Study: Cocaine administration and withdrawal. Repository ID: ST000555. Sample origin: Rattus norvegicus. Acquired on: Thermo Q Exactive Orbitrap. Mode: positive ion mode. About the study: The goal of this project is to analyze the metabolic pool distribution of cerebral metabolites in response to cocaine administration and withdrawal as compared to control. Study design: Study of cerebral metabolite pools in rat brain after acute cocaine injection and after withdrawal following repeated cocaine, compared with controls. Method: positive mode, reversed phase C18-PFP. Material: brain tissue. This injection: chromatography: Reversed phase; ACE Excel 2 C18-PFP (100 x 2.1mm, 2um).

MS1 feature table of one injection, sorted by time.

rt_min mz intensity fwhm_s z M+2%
5.07 519.8 8.9e4 3 1 -
5.07 284.1 8.3e4 3 - -
5.07 525.3 4.5e4 3 1 -
5.07 164.3 4.2e4 13 - -
5.07 329.2 3.7e4 6 - -
5.07 394.2 3.2e4 6 - -
5.08 262.1 4.6e4 7 - -
5.08 326.1 3.7e4 2 - -
5.08 453.9 3.7e4 3 - -
5.08 503.3 3.6e4 7 - -
5.08 523.2 3.4e4 4 - -
5.09 545.5 6.3e4 2 1 -
5.09 347.2 5.8e4 3 - -
5.09 539.5 5.6e4 3 - -
5.09 220.1 3.3e4 24 - -
5.10 325.0 1.0e5 3 - -
5.10 426.4 8.6e4 1 1 -
5.10 570.1 4.9e4 4 1 -
5.10 202.0 3.6e4 19 - -
5.10 569.6 2.9e4 4 - -
5.10 283.3 9.4e4 2 - -
5.10 245.2 6.0e4 4 - -
5.10 277.1 5.2e4 6 - -
5.10 223.2 3.9e4 17 - -
5.10 230.2 3.2e4 8 - -
5.11 229.2 9.5e4 3 - -
5.11 244.0 8.4e4 3 - -
5.11 251.2 5.1e4 7 - -
5.11 166.1 3.7e4 19 - -
5.11 228.3 3.7e4 3 - -
5.12 243.1 5.9e4 3 - -
5.12 103.2 4.5e4 16 - -
5.12 621.5 4.5e4 3 1 -
5.13 265.2 5.2e4 4 - -
5.13 225.1 4.6e4 3 - -
5.13 261.1 4.6e4 3 - -
5.13 216.2 3.7e4 9 - -
5.13 616.2 3.0e4 7 - -
5.13 359.3 8.5e4 2 - -
5.13 354.3 7.8e4 3 1 -
